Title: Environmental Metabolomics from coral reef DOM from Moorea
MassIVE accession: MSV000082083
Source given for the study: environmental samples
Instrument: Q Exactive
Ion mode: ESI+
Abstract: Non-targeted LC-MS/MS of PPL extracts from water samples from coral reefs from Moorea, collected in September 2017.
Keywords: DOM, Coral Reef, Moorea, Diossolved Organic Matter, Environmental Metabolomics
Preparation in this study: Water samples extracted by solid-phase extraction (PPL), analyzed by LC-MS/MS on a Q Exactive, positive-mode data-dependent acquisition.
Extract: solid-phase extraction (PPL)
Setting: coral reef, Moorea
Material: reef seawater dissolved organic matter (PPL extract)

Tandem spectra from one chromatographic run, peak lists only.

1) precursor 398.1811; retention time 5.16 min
# m/z,relative abundance
81.0338,0.183
85.0286,0.169
95.0493,0.221
99.0441,0.176
111.0442,0.178
127.0392,0.184
127.0756,0.406
145.0498,0.314
155.0710,0.191
173.0812,0.350
215.1073,0.185
229.1230,0.186
257.1181,0.224
271.1330,0.272
285.1121,0.212
289.1440,0.217
299.1276,0.274
303.1225,0.200
317.1385,0.452
321.1336,0.181
335.1490,0.423
345.1334,0.493
345.1705,0.244
349.1296,0.177
363.1443,1.000
363.1819,0.306
381.1544,0.618
398.1839,0.188

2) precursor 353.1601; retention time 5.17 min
# m/z,relative abundance
119.0856,0.354
135.0805,0.357
157.1013,0.385
159.0808,0.382
159.1170,0.367
161.0964,0.351
171.1170,0.341
173.0962,0.447
185.1325,0.342
187.1116,0.404
201.0913,0.413
201.1279,0.356
203.1068,0.374
215.1071,0.516
219.1017,0.357
229.1221,0.581
233.1171,0.332
243.1381,0.535
247.1327,0.358
257.1163,0.441
271.1329,0.635
275.1281,0.455
289.1434,0.674
307.1540,0.406
317.1387,0.699
335.1496,1.000
336.1471,0.359
353.1598,0.985

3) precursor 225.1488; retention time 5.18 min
# m/z,relative abundance
81.0701,0.047
85.0286,1.000
93.0699,0.026
95.0856,0.052
99.0441,0.188
107.0856,0.142
109.0649,0.069
109.1013,0.043
119.0856,0.035
121.1012,0.099
123.0806,0.115
123.1169,0.615
125.0962,0.079
137.0962,0.037
139.1118,0.054
147.0806,0.028
147.1169,0.031
149.0962,0.087
151.0755,0.114
165.0911,0.042
165.1276,0.047
167.1068,0.124
179.1067,0.054
183.1381,0.080
189.1276,0.031
207.1017,0.050
207.1382,0.854
225.1484,0.261

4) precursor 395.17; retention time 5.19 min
# m/z,relative abundance
109.0649,0.370
145.1010,0.374
173.0962,0.357
183.1166,0.369
185.0966,0.353
201.0910,0.442
213.1275,0.347
215.1066,0.392
227.1075,0.405
229.1218,0.501
243.1015,0.370
243.1380,0.458
253.1225,0.417
257.1175,0.482
271.1330,0.588
285.1483,0.511
299.1274,0.511
303.1236,0.391
303.1595,0.352
313.1437,0.605
317.1398,0.478
331.1546,0.742
345.1366,0.422
349.1662,0.348
359.1494,0.640
363.1527,0.416
377.1622,0.811
395.1719,1.000

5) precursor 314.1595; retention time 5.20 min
# m/z,relative abundance
93.0701,0.185
95.0493,0.507
95.0856,0.348
97.0649,0.279
98.0603,0.146
107.0856,0.153
139.0757,0.202
147.1170,1.000
173.0966,0.194
176.0921,0.149
191.1070,0.191
205.1227,0.270
207.1384,0.225
215.1065,0.151
219.1022,0.233
233.1174,0.362
237.0761,0.248
251.1280,0.786
254.1386,0.183
261.1122,0.330
261.1483,0.148
265.1066,0.172
279.1233,0.846
279.1588,0.166
282.1348,0.190
282.2067,0.156
296.1510,0.199
297.1332,0.845

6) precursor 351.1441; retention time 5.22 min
# m/z,relative abundance
109.0650,0.296
119.0859,0.268
145.1016,0.300
157.1014,0.352
171.1170,0.370
185.1327,0.283
187.1124,0.280
199.1123,0.337
213.0914,0.305
213.1278,0.326
217.1223,0.306
227.1073,0.378
231.1015,0.304
241.1225,0.404
245.1170,0.445
259.1326,0.417
269.1190,0.269
269.1532,0.303
273.1133,0.373
287.1284,0.504
287.1640,0.297
305.1388,0.505
315.1227,0.369
315.1594,0.362
319.1261,0.269
333.1338,0.653
333.1714,0.464
351.1441,1.000

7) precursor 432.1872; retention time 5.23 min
# m/z,relative abundance
173.0959,0.338
177.0909,0.302
187.1115,0.328
231.1017,0.448
233.1169,0.300
245.1177,0.336
259.0971,0.350
273.1121,0.395
275.1282,0.299
277.1067,0.384
287.0915,0.318
287.1280,0.323
291.1230,0.460
301.1070,0.389
305.1013,0.333
305.1382,0.449
319.1178,0.756
333.1332,0.568
337.1283,0.643
347.1125,0.365
351.1439,0.715
361.1277,0.305
361.1669,0.351
365.1219,0.554
369.1552,0.376
379.1370,0.742
383.1314,0.450
397.1483,1.000

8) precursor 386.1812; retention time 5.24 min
# m/z,relative abundance
119.0857,0.151
173.0960,0.168
199.1113,0.163
203.1071,0.203
217.1226,0.192
231.1017,0.173
245.1170,0.297
259.1337,0.262
263.1292,0.147
273.1132,0.302
277.1090,0.159
277.1445,0.240
287.1288,0.365
291.1237,0.333
301.1076,0.170
305.1391,0.598
309.1342,0.203
315.1232,0.170
315.1603,0.173
319.1191,0.230
323.1499,0.414
333.1343,0.562
333.1709,0.304
337.1292,0.329
351.1078,0.154
351.1454,1.000
351.1823,0.229
369.1558,0.510

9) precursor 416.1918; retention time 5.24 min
# m/z,relative abundance
117.0547,0.607
173.0960,0.282
215.1069,0.335
229.1224,0.285
243.1017,0.316
257.1173,0.347
261.1124,0.290
271.1323,0.292
275.1277,0.373
285.1121,0.383
289.1434,0.296
303.1225,0.578
307.1176,0.290
317.1384,0.507
321.0972,0.293
321.1334,0.612
331.1169,0.386
335.1119,0.318
335.1489,0.784
339.1437,0.286
349.1285,0.472
353.1223,0.349
353.1595,0.513
363.1437,0.841
367.1385,0.464
381.1165,0.338
381.1544,1.000
399.1677,0.377

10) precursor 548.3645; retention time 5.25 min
# m/z,relative abundance
81.0701,0.163
83.0857,0.036
87.0442,0.189
89.0598,1.000
99.0441,0.030
99.0805,0.352
107.0704,0.042
113.0962,0.028
131.0703,0.044
133.0860,0.737
143.1068,0.235
151.0966,0.037
177.1124,0.177
187.1330,0.202
195.1229,0.037
231.1594,0.053
239.1491,0.040
249.1694,0.027
283.1744,0.032
293.1956,0.030
337.2224,0.030
443.2850,0.021
447.3467,0.033
531.3381,0.149

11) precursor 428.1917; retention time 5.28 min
# m/z,relative abundance
89.0598,0.617
117.0547,0.750
133.0860,0.350
227.1070,0.186
229.1220,0.179
245.1172,0.189
269.1177,0.247
273.1123,0.202
287.1275,0.260
297.1119,0.210
301.1070,0.187
301.1433,0.255
305.1383,0.200
315.1224,0.407
329.1380,0.409
333.1331,0.401
343.1176,0.176
347.1119,0.175
347.1493,0.582
351.1443,0.249
357.1325,0.218
361.1284,0.262
365.1599,0.391
375.1441,0.579
375.1822,0.191
379.1405,0.232
393.1551,1.000
411.1679,0.444

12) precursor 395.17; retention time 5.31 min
# m/z,relative abundance
157.1012,0.393
159.1169,0.352
171.1172,0.337
173.0959,0.331
185.0959,0.356
187.1116,0.340
199.1117,0.364
211.1119,0.358
215.1071,0.422
225.1273,0.425
229.1223,0.470
243.1378,0.419
253.1230,0.430
257.1176,0.402
271.1331,0.514
285.1126,0.392
285.1489,0.507
289.1431,0.341
299.1278,0.430
313.1432,0.534
317.1389,0.522
331.1189,0.425
331.1544,0.728
359.1498,0.706
363.1517,0.512
377.1602,0.833
378.1564,0.337
395.1711,1.000

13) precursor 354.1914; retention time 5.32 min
# m/z,relative abundance
133.1010,0.052
159.0806,0.056
173.0962,0.137
175.1118,0.130
213.1276,0.075
215.1427,0.051
219.1019,0.062
231.1383,0.070
241.1225,0.076
255.1384,0.154
257.1536,0.079
259.1328,0.153
273.1127,0.051
273.1483,0.171
275.1640,0.205
276.1245,0.051
277.1431,0.060
283.1330,0.124
291.1225,0.061
291.1584,0.062
301.1430,0.276
319.1174,0.091
319.1539,0.307
322.1289,0.100
336.1457,0.077
337.1286,0.100
337.1645,1.000
354.1946,0.139

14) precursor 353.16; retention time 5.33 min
# m/z,relative abundance
119.0855,0.440
145.1013,0.350
157.1016,0.416
159.0807,0.417
159.1170,0.364
161.0963,0.350
173.0962,0.496
187.1118,0.450
201.0914,0.430
201.1277,0.391
215.1071,0.617
219.1017,0.350
229.1227,0.603
233.1170,0.412
243.1010,0.362
243.1377,0.542
247.1324,0.410
257.1174,0.453
271.1331,0.700
275.1281,0.701
289.1434,0.896
299.1273,0.352
304.1174,0.397
307.1544,0.469
317.1385,0.783
335.1493,1.000
336.1479,0.415
353.1591,0.992

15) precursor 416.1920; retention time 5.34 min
# m/z,relative abundance
215.1069,0.320
229.1227,0.287
233.1172,0.247
243.1021,0.291
257.1177,0.338
261.1131,0.264
275.1279,0.410
285.1119,0.360
289.1072,0.304
289.1430,0.313
293.1383,0.271
303.1227,0.599
307.1176,0.331
317.1385,0.556
321.1331,0.568
331.1178,0.326
335.1123,0.273
335.1490,0.701
339.1439,0.292
345.1337,0.281
349.1291,0.465
353.1598,0.476
363.1438,0.610
363.1813,0.283
367.1389,0.375
381.1161,0.322
381.1544,1.000
399.1679,0.383

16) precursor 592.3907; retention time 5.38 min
# m/z,relative abundance
81.0701,0.135
83.0858,0.031
87.0442,0.196
89.0598,1.000
99.0440,0.021
99.0805,0.337
107.0704,0.034
113.0959,0.021
131.0703,0.041
133.0860,0.689
143.1068,0.179
175.0965,0.021
177.1123,0.185
187.1329,0.177
195.1226,0.023
221.1387,0.031
231.1592,0.028
239.1493,0.052
249.1700,0.027
283.1748,0.043
447.3467,0.033
575.3638,0.160

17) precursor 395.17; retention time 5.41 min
# m/z,relative abundance
135.0805,0.344
157.1016,0.415
171.1169,0.382
173.0963,0.370
187.1117,0.324
201.0907,0.340
211.1119,0.400
215.1078,0.357
225.1275,0.369
229.1226,0.478
231.1017,0.327
239.1071,0.341
243.1005,0.326
253.1234,0.366
257.1166,0.429
271.1330,0.608
285.1487,0.451
299.1281,0.509
313.1432,0.542
317.1391,0.428
331.1545,0.712
341.1389,0.328
349.1658,0.398
359.1493,0.753
363.1502,0.381
377.1599,0.842
378.1993,0.447
395.1711,1.000

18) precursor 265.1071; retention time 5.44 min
# m/z,relative abundance
105.0699,0.060
107.0857,0.049
119.0857,0.062
131.0857,0.066
135.0804,0.055
145.1013,0.082
149.0235,1.000
159.0807,0.065
159.1171,0.070
161.0600,0.050
161.0964,0.047
163.0758,0.057
173.0962,0.065
177.0911,0.067
187.0761,0.055
187.1113,0.059
189.0551,0.047
191.1067,0.073
201.1274,0.058
205.0864,0.082
205.1216,0.072
207.0654,0.424
219.1008,0.056
219.1374,0.088
229.1219,0.050
233.0788,0.046
247.1322,0.117
265.1075,0.247

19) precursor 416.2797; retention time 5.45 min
# m/z,relative abundance
190.1592,0.182
229.1227,0.144
243.1020,0.125
257.1173,0.149
261.1125,0.119
274.2159,0.220
275.1275,0.154
285.1117,0.124
289.1070,0.121
289.1429,0.131
293.1386,0.108
303.1227,0.231
317.1383,0.194
321.1332,0.229
331.1176,0.173
335.1113,0.108
335.1486,0.267
339.1438,0.116
345.1335,0.113
349.1284,0.202
353.1595,0.191
363.1438,0.383
367.1387,0.162
381.1552,0.439
384.2191,0.216
398.2729,0.335
399.1660,0.171
416.2817,1.000

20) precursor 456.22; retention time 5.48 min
# m/z,relative abundance
255.1384,0.320
283.1329,0.368
287.1281,0.384
297.1487,0.389
301.1439,0.323
315.1228,0.485
325.1433,0.329
329.1382,0.518
333.1335,0.356
339.1603,0.329
343.1169,0.404
343.1555,0.391
347.1497,0.323
357.1327,0.445
357.1710,0.602
361.1281,0.570
375.1434,0.689
375.1816,0.588
385.1691,0.403
389.1180,0.326
389.1659,0.333
393.1524,0.499
403.1284,0.615
403.1833,0.716
421.1397,1.000
421.1896,0.661
439.1522,0.607
447.3473,0.409

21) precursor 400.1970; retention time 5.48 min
# m/z,relative abundance
81.0702,0.351
89.0599,0.354
99.0805,0.298
133.0860,0.304
143.1066,0.307
171.1018,0.204
241.1227,0.208
245.1171,0.233
259.1330,0.264
269.1179,0.203
273.1490,0.255
287.1281,0.376
291.1231,0.215
301.1436,0.449
305.1025,0.190
305.1385,0.409
319.1179,0.295
319.1544,0.643
329.1386,0.281
333.1334,0.290
337.1283,0.309
337.1650,0.321
347.1495,0.742
351.1447,0.333
365.1223,0.378
365.1605,1.000
383.1320,0.253
383.1710,0.445

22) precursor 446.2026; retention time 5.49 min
# m/z,relative abundance
135.0804,0.355
155.0709,0.358
167.0708,0.331
189.0909,0.344
215.1071,0.336
245.1172,0.366
273.1124,0.555
287.1282,0.444
291.1234,0.353
301.1068,0.380
301.1431,0.382
305.1381,0.464
315.1227,0.482
319.1210,0.384
319.1543,0.375
333.1331,0.874
337.1277,0.370
347.1493,0.645
351.1442,0.823
361.1277,0.533
365.1193,0.374
365.1617,0.585
375.1406,0.457
379.1389,0.828
393.1556,0.996
397.1520,0.474
411.1683,1.000
429.1793,0.339

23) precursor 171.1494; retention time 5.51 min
# m/z,relative abundance
83.0855,0.119
89.0709,0.771
171.1490,1.000

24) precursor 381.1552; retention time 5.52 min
# m/z,relative abundance
143.0858,0.235
157.1014,0.292
171.1167,0.271
173.0966,0.293
183.1168,0.259
187.1117,0.245
199.1118,0.254
201.0911,0.264
211.1115,0.276
215.1073,0.369
229.1220,0.351
243.1382,0.266
257.1172,0.381
271.1331,0.428
275.1281,0.325
285.1122,0.293
285.1483,0.252
289.1434,0.265
299.1278,0.416
303.1237,0.399
317.1386,0.535
317.1750,0.328
335.1496,0.330
345.1331,0.444
345.1713,0.342
363.1413,0.564
363.1861,0.248
381.1535,1.000

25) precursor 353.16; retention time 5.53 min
# m/z,relative abundance
145.1012,0.368
157.1012,0.484
159.0805,0.349
159.1173,0.510
161.0962,0.463
171.1172,0.446
173.0965,0.550
183.1167,0.418
187.1118,0.645
189.0911,0.492
191.1065,0.348
201.0912,0.385
201.1273,0.412
215.1073,0.646
229.1224,0.750
233.1169,0.360
243.1015,0.383
243.1382,0.504
247.1327,0.440
257.1171,0.428
271.1330,0.628
275.1282,0.708
289.1435,1.000
293.1391,0.363
307.1544,0.628
317.1384,0.918
335.1498,0.925
353.1596,0.953

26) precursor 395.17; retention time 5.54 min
# m/z,relative abundance
109.0649,0.308
119.0857,0.299
157.1014,0.301
173.0962,0.268
185.0963,0.255
187.1118,0.351
189.0911,0.274
199.1118,0.285
203.1070,0.253
215.1066,0.305
225.1285,0.259
229.1224,0.346
231.1016,0.257
243.1376,0.333
257.1172,0.296
271.1332,0.401
285.1486,0.438
289.1436,0.281
299.1274,0.437
303.1230,0.259
313.1432,0.415
317.1393,0.437
331.1543,0.593
349.1663,0.282
359.1490,0.522
363.1491,0.310
377.1607,0.789
395.1709,1.000

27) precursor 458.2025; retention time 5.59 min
# m/z,relative abundance
87.0442,0.507
89.0598,0.239
99.0441,0.864
117.0547,1.000
127.0755,0.621
131.0704,0.189
133.0861,0.155
257.1156,0.130
271.1325,0.132
285.1128,0.142
299.1274,0.215
303.1223,0.153
317.1384,0.209
327.1223,0.152
331.1212,0.157
331.1541,0.146
345.1336,0.246
359.1486,0.242
363.1442,0.292
373.1259,0.155
377.1610,0.299
391.1380,0.255
395.1747,0.150
405.1529,0.380
409.1489,0.183
423.1664,0.396
441.1780,0.186
447.3458,0.147

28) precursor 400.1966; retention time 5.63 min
# m/z,relative abundance
217.1233,0.202
241.1227,0.247
245.1175,0.214
255.1388,0.182
259.1335,0.314
269.1180,0.210
273.1128,0.244
273.1490,0.276
277.1443,0.195
287.1282,0.358
291.1590,0.190
301.1436,0.425
305.1021,0.233
305.1388,0.339
315.1230,0.194
319.1179,0.236
319.1546,0.603
323.1498,0.255
329.1386,0.285
333.1339,0.294
337.1281,0.326
337.1655,0.398
347.1496,0.653
347.1867,0.281
351.1451,0.315
365.1223,0.248
365.1605,1.000
383.1732,0.446

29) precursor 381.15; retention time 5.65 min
# m/z,relative abundance
119.0856,0.242
145.1011,0.261
157.1014,0.290
171.1170,0.248
173.0961,0.284
199.1120,0.246
211.1124,0.279
215.1072,0.333
229.1224,0.341
243.1016,0.248
243.1384,0.302
257.1172,0.445
257.1539,0.273
271.1331,0.281
275.1281,0.246
285.1125,0.320
289.1436,0.252
299.1278,0.304
299.1642,0.324
303.1230,0.360
317.1387,0.489
317.1752,0.283
335.1495,0.285
345.1330,0.336
345.1711,0.338
363.1443,0.542
363.1826,0.384
381.1532,1.000

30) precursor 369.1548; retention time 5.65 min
# m/z,relative abundance
109.0650,0.488
119.0859,0.484
123.0806,0.457
157.1012,0.490
159.1171,0.549
161.0963,0.456
175.1120,0.553
185.0963,0.498
187.1118,0.507
203.1066,0.616
217.1225,0.678
227.1071,0.627
231.1014,0.674
231.1382,0.530
245.1176,0.859
259.0970,0.500
259.1325,0.729
273.1122,0.810
277.1436,0.526
287.1276,0.740
287.1641,0.519
291.1229,0.837
305.1383,1.000
323.1492,0.446
333.1331,0.656
334.1717,0.565
351.1438,0.879
352.1446,0.530

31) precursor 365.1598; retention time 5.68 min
# m/z,relative abundance
89.0598,0.281
119.0855,0.281
145.1014,0.284
157.1015,0.423
159.0804,0.282
159.1171,0.288
171.1168,0.376
173.0963,0.325
199.1119,0.342
213.1273,0.311
215.1072,0.264
227.1068,0.378
241.1224,0.524
255.1382,0.422
259.1332,0.347
269.1164,0.277
273.1479,0.338
283.1326,0.349
287.1272,0.432
301.1432,0.610
307.1507,0.267
319.1535,0.427
329.1375,0.468
329.1738,0.431
333.1395,0.291
347.1491,0.667
347.1850,0.562
365.1581,1.000

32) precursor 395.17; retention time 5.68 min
# m/z,relative abundance
107.0855,0.309
109.0652,0.336
145.1011,0.381
157.1010,0.331
159.0807,0.320
171.1170,0.394
173.0963,0.365
185.0960,0.337
199.1114,0.305
227.1076,0.333
229.1221,0.434
243.1384,0.332
253.1235,0.348
257.1167,0.324
257.1541,0.294
271.1328,0.433
285.1485,0.444
299.1281,0.388
313.1433,0.578
317.1390,0.501
331.1542,0.580
335.1489,0.307
349.1659,0.343
359.1490,0.501
363.1495,0.313
377.1608,0.656
378.1604,0.293
395.1703,1.000

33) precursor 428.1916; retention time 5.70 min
# m/z,relative abundance
231.1013,0.206
241.1225,0.217
245.1178,0.194
269.1174,0.260
273.1129,0.204
287.1279,0.335
297.1123,0.229
301.1433,0.301
305.1382,0.232
315.1227,0.355
319.1543,0.254
329.1383,0.307
329.1751,0.221
333.1333,0.438
347.1495,0.563
347.1865,0.208
351.1444,0.282
357.1335,0.204
361.1276,0.278
361.1655,0.396
365.1597,0.521
375.1438,0.501
375.1816,0.340
379.1383,0.317
379.1765,0.365
393.1536,1.000
393.1937,0.208
411.1648,0.452

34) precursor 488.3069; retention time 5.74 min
# m/z,relative abundance
81.0701,0.090
87.0442,0.091
89.0598,0.614
99.0806,0.312
103.0393,0.030
109.0650,0.024
117.0547,1.000
131.0702,0.029
133.0860,0.456
135.0655,0.026
143.1068,0.112
161.0812,0.066
177.1124,0.118
179.0918,0.022
187.1329,0.030
195.1226,0.033
221.1385,0.024
223.1174,0.024
231.1586,0.024
239.1490,0.074
297.1129,0.024
375.1451,0.029
393.1572,0.023
421.1461,0.026
435.1572,0.028
447.3467,0.035
453.1731,0.036
471.2806,0.179

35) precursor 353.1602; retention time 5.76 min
# m/z,relative abundance
109.0649,0.482
119.0856,0.548
123.0806,0.498
135.0804,0.499
157.1015,0.457
159.1169,0.487
161.0963,0.515
171.1169,0.477
173.0959,0.439
187.1116,0.621
191.1068,0.433
201.0909,0.483
201.1277,0.600
215.1068,0.643
229.1225,0.850
243.1021,0.466
243.1383,0.654
247.1327,0.596
257.1175,0.655
261.1105,0.490
271.1329,0.534
275.1283,0.651
289.1436,0.985
293.1391,0.534
307.1542,0.494
317.1389,0.763
335.1493,0.946
353.1639,1.000

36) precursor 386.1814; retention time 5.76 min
# m/z,relative abundance
173.0961,0.100
190.1591,1.000
217.1227,0.115
227.1074,0.114
231.1022,0.112
245.1175,0.216
259.1327,0.153
263.1280,0.107
273.1120,0.232
273.1480,0.105
277.1062,0.106
277.1415,0.139
287.1277,0.183
287.1637,0.145
291.1222,0.280
301.1070,0.121
305.1378,0.351
305.1741,0.100
309.1325,0.133
315.1226,0.104
319.1174,0.168
323.1482,0.293
333.1324,0.313
333.1699,0.190
337.1276,0.190
351.1436,0.598
351.1809,0.187
369.1537,0.270

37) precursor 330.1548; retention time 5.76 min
# m/z,relative abundance
84.0446,0.041
85.0650,1.000
95.0493,0.220
98.0601,0.281
109.0649,0.030
111.0806,0.040
116.0707,0.097
123.0442,0.110
127.0755,0.591
141.0547,0.191
144.0657,0.104
155.0704,0.446
158.0814,0.254
159.0655,0.036
173.0814,0.028
176.0919,0.186
238.1077,0.028
270.1337,0.196
281.1379,0.034
295.1533,0.023
298.1281,0.073
330.1549,0.053

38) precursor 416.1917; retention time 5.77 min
# m/z,relative abundance
147.0802,0.246
173.0959,0.290
177.0914,0.254
201.0916,0.271
215.1078,0.368
219.1022,0.288
247.1328,0.262
257.1180,0.343
261.1131,0.335
271.1319,0.260
275.1280,0.439
285.1125,0.309
289.1438,0.291
293.1385,0.294
303.1227,0.623
307.1177,0.273
317.1385,0.429
321.1334,0.953
331.1179,0.324
335.1492,0.709
339.1449,0.331
349.1284,0.544
353.1600,0.440
363.1438,0.702
363.1816,0.381
367.1391,0.497
381.1537,1.000
399.1652,0.273

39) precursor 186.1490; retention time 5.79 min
# m/z,relative abundance
79.0545,0.039
81.0702,0.063
86.0603,0.026
91.0544,0.247
93.0700,0.226
95.0493,0.032
95.0856,0.782
100.0758,0.053
109.0651,0.024
109.1013,0.836
111.0805,0.036
112.0759,0.030
112.1122,0.059
119.0857,0.532
124.1123,0.033
134.0965,0.150
136.1123,0.097
137.0963,1.000
154.1228,0.345
169.1225,0.028
186.1490,0.962

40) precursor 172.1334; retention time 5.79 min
# m/z,relative abundance
81.0701,0.050
83.0857,0.051
85.0650,0.022
91.0543,0.033
93.0699,0.029
95.0856,0.061
109.1013,1.000
111.0805,0.038
119.0856,0.075
137.0962,0.059
155.1068,0.132
172.1333,0.025

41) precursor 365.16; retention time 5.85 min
# m/z,relative abundance
107.0855,0.227
119.0859,0.221
145.1013,0.225
157.1014,0.322
159.1172,0.204
171.1165,0.221
173.0959,0.190
187.1121,0.207
199.1118,0.286
213.1276,0.206
227.1073,0.223
231.1381,0.191
241.1226,0.369
245.1175,0.211
255.1385,0.282
259.1332,0.269
269.1176,0.189
273.1490,0.228
283.1332,0.249
287.1283,0.265
301.1436,0.458
319.1551,0.330
329.1381,0.316
329.1753,0.255
333.1429,0.348
347.1497,0.551
347.1865,0.243
365.1587,1.000

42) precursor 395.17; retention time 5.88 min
# m/z,relative abundance
107.0858,0.327
109.0648,0.299
119.0855,0.288
145.1015,0.340
149.0967,0.257
157.1010,0.265
173.0961,0.360
187.1120,0.282
199.1119,0.293
211.1127,0.260
215.1075,0.292
229.1225,0.428
243.1387,0.364
253.1232,0.343
257.1177,0.293
257.1539,0.279
267.1378,0.299
271.1330,0.457
285.1485,0.498
299.1275,0.396
303.1591,0.312
313.1438,0.330
317.1387,0.490
331.1543,0.582
349.1664,0.290
359.1494,0.566
377.1600,0.729
395.1696,1.000

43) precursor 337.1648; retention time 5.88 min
# m/z,relative abundance
119.0856,0.300
145.1012,0.277
157.1015,0.327
159.1170,0.299
161.0963,0.257
171.1167,0.377
185.1326,0.291
187.1118,0.296
199.1120,0.285
203.1070,0.289
213.1274,0.344
217.1223,0.305
227.1427,0.253
231.1016,0.285
231.1382,0.435
241.1213,0.279
245.1164,0.255
245.1534,0.323
255.1379,0.277
259.1326,0.382
273.1494,0.589
284.0306,0.251
286.0101,0.464
291.1595,0.374
301.1433,0.504
305.1415,0.253
319.1544,0.719
337.1645,1.000

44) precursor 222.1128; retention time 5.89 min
# m/z,relative abundance
105.0700,0.876
122.0965,0.074
130.0651,0.031
148.0759,1.000
190.0862,0.042
208.0971,0.099
222.1124,0.270

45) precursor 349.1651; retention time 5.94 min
# m/z,relative abundance
81.0702,0.194
83.0494,0.225
119.0856,0.238
145.1013,0.207
157.1014,0.305
159.1165,0.234
171.1169,0.278
173.0966,0.205
183.1167,0.207
187.1117,0.193
197.1329,0.257
199.1114,0.206
201.1279,0.198
211.1118,0.264
215.1062,0.221
225.1281,0.195
229.1227,0.289
239.1435,0.248
243.1371,0.316
257.1178,0.234
257.1530,0.262
271.1331,0.357
285.1488,0.424
289.1439,0.205
303.1595,0.379
313.1437,0.288
331.1544,0.447
349.1647,1.000

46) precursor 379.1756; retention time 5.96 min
# m/z,relative abundance
109.0649,0.266
119.0856,0.313
145.1013,0.321
157.1012,0.322
161.0959,0.246
171.1172,0.327
173.0962,0.298
185.0964,0.253
187.1120,0.262
199.1123,0.278
213.1278,0.272
227.1069,0.297
227.1420,0.250
241.1231,0.290
255.1387,0.459
269.1532,0.342
273.1485,0.327
283.1331,0.297
287.1288,0.307
287.1645,0.260
297.1488,0.327
301.1439,0.384
315.1592,0.514
333.1704,0.341
343.1541,0.490
361.1229,0.261
361.1657,0.609
379.1747,1.000

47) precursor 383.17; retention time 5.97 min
# m/z,relative abundance
93.0700,0.514
99.0441,0.525
107.0854,0.573
119.0856,0.630
145.1014,0.560
157.1015,0.614
161.0962,0.534
187.1119,0.523
199.1123,0.723
217.1219,0.541
227.1074,0.724
231.1019,0.524
241.1231,0.725
245.1167,0.537
259.1326,0.832
273.1138,0.511
273.1490,0.689
287.1279,1.000
301.1433,0.835
305.1389,0.747
319.1541,0.776
329.1752,0.526
333.1334,0.540
347.1492,0.865
348.1519,0.644
365.1601,0.855
366.1627,0.662
383.1655,0.949

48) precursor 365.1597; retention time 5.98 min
# m/z,relative abundance
99.0442,0.509
107.0856,0.277
157.1011,0.311
171.1169,0.300
173.0967,0.254
185.1329,0.234
199.1118,0.270
213.1270,0.269
227.1072,0.275
231.1378,0.230
241.1221,0.300
245.1168,0.284
255.1382,0.324
259.1324,0.301
269.1185,0.231
273.1491,0.305
283.1333,0.246
287.1281,0.410
301.1441,0.363
301.1801,0.236
305.1388,0.248
319.1543,0.346
329.1378,0.325
329.1754,0.337
333.1413,0.263
347.1496,0.572
347.1863,0.369
365.1585,1.000

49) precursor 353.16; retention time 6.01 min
# m/z,relative abundance
107.0856,0.393
109.0648,0.374
119.0856,0.450
133.1010,0.400
145.1017,0.470
157.1013,0.385
159.1169,0.441
161.0961,0.367
171.1167,0.370
173.0961,0.500
177.0910,0.388
187.1120,0.497
201.0908,0.359
201.1273,0.422
215.1070,0.532
229.1228,0.680
233.1172,0.452
243.1380,0.476
247.1330,0.465
257.1169,0.413
271.1329,0.418
275.1280,0.567
289.1431,0.824
307.1543,0.460
317.1383,0.517
335.1486,0.878
335.1858,0.363
353.1588,1.000

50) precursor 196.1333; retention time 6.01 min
# m/z,relative abundance
105.0699,0.025
107.0855,0.025
122.0965,0.025
133.0649,0.020
150.0915,0.107
150.1277,0.033
164.1072,0.054
178.1228,1.000
196.1334,0.928

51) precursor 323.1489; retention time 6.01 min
# m/z,relative abundance
93.0699,0.195
95.0493,0.238
109.0649,0.317
119.0857,0.206
123.0806,0.171
127.0755,0.227
145.1013,0.187
157.1015,0.182
159.1169,0.206
161.0962,0.210
171.1169,0.204
175.1119,0.214
179.0704,0.201
199.1118,0.200
203.1068,0.233
217.1229,0.273
231.1017,0.164
231.1377,0.219
245.1168,0.265
259.1331,0.263
263.1284,0.179
265.1438,0.388
277.1437,0.222
287.1283,0.173
287.1645,0.173
305.1385,0.347
305.1752,0.162
323.1491,1.000
